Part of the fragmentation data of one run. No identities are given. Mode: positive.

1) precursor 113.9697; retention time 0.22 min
113.968  51,
112.087  95,
110.078  174,
110.065  76,
108.964  370,
100.950  253,
100.011  85,
99.012  120,
97.069  158,
96.071  396,
95.068  133,
91.953  63,
91.009  142,
90.954  1000,
83.069  85

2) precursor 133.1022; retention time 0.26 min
123.019  88,
116.151  55,
116.078  107,
114.072  74,
90.063  1000,
87.061  177,
86.067  121

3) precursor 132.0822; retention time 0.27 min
132.082  1000,
123.020  18,
115.058  60,
114.074  47,
102.098  127,
90.062  741,
87.083  31,
87.062  127,
85.095  16

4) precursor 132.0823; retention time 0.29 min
132.083  1000,
114.072  86,
102.098  127,
91.066  20,
90.062  970,
87.086  28,
87.062  145,
86.103  272,
86.067  24,
75.052  31

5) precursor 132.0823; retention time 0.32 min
132.082  934,
114.068  21,
102.098  70,
90.062  1000,
87.103  32,
87.086  66,
87.062  167,
86.104  901,
86.078  52,
86.068  37

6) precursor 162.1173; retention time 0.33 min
162.118  1000,
135.013  17,
130.039  10,
121.057  13,
116.073  14,
105.057  17,
104.052  26,
103.046  349,
102.899  13,
102.098  250,
102.062  13,
102.025  11,
101.026  19,
95.060  12,
95.020  11,
88.000  9,
86.036  10,
85.036  413,
84.968  24,
84.052  76,
83.070  10

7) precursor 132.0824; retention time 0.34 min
132.082  879,
115.057  31,
114.073  54,
103.061  25,
102.098  35,
90.062  888,
87.107  57,
87.086  67,
87.064  43,
86.104  1000,
86.080  37,
86.068  22

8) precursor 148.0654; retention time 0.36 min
130.055  105,
102.061  35,
85.090  23,
85.056  33,
85.035  31,
84.088  245,
84.052  1000

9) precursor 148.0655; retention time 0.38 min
130.055  101,
102.063  29,
85.092  22,
85.055  45,
85.034  27,
84.088  229,
84.052  1000

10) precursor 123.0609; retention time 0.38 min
123.061  1000,
96.052  123,
95.056  33,
81.060  25,
80.057  812,
78.041  235

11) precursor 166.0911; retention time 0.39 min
121.090  107,
120.087  1000,
105.051  65,
104.064  23,
103.060  399,
95.057  31,
93.077  61,
91.062  70,
79.062  74

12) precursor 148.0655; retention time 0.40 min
130.093  22,
130.057  119,
102.061  56,
85.053  35,
85.036  24,
84.087  209,
84.051  1000

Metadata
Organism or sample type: Mus musculus
Mass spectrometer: impact
Study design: Mouse ears were infected intradermally with Leishmania major or left uninfected, and tissue from the lesion center and the surrounding edge was collected 8 weeks later. The study asks how infection changes host tissue metabolite profiles, mainly glycerophosphocholines.
Material: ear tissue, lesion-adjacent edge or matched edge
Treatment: uninfected control
Time: 8 weeks post-infection
Extract: aqueous (50% methanol)
Study: Leishmania major ear infection Apr 2017
Keywords: cutaneous leishmaniasis, ear
MassIVE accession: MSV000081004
